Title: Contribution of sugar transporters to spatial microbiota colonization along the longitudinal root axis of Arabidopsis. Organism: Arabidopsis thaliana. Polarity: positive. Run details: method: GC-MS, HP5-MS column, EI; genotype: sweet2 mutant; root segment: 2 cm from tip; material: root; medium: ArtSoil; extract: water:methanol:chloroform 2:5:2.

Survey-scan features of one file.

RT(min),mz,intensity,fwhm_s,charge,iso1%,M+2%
14.60,135.0,3.5e3,2,-,-,-
14.60,214.0,3.5e3,2,-,-,-
14.60,118.0,3.5e3,2,-,-,-
14.60,289.1,3.2e3,2,-,-,-
14.60,144.0,3.2e3,2,-,-,-
14.60,213.0,2.8e3,2,-,-,-
14.60,185.0,2.7e3,2,-,-,-
14.60,272.0,2.4e3,2,-,-,-
14.60,176.0,2.3e3,2,-,-,-
14.60,170.0,2.2e3,2,-,-,-
14.60,177.0,2.2e3,3,-,-,-
14.60,341.1,2.2e3,2,-,-,-
14.60,197.0,2.0e3,2,-,-,-
14.60,256.0,2.0e3,2,-,-,-
14.60,286.1,2.0e3,2,-,-,-
14.60,287.0,1.6e3,2,-,-,-
14.60,340.0,1.6e3,2,-,-,-
14.60,260.1,8.4e3,2,-,-,-
14.60,315.1,6.8e3,2,-,-,-
14.60,84.0,6.0e3,2,-,-,-
14.60,160.0,4.2e3,2,-,-,-
14.60,199.0,3.9e3,2,-,-,-
14.60,285.1,3.8e3,2,-,-,-
14.60,208.0,2.8e3,2,-,-,-
14.60,304.1,2.3e3,2,-,-,-
14.60,291.1,2.1e3,3,-,-,-
14.61,277.1,1.0e4,3,-,-,-
14.61,364.2,7.5e3,2,-,-,-
14.61,278.1,3.7e3,3,-,-,-
14.61,279.1,2.0e3,2,1,30,-
14.64,403.2,7.5e3,2,1,40,24
14.64,503.3,7.2e3,2,1,46,24
14.64,402.2,1.6e3,2,-,-,-
14.68,229.1,2.9e3,2,-,-,-
14.68,435.2,1.7e3,2,1,43,-
14.68,236.0,1.6e3,2,-,-,-
14.69,95.0,1.7e3,2,-,-,-
14.69,295.0,1.8e3,2,-,-,-
14.74,99.0,3.7e3,3,-,-,-
14.74,155.0,2.9e3,2,-,-,-
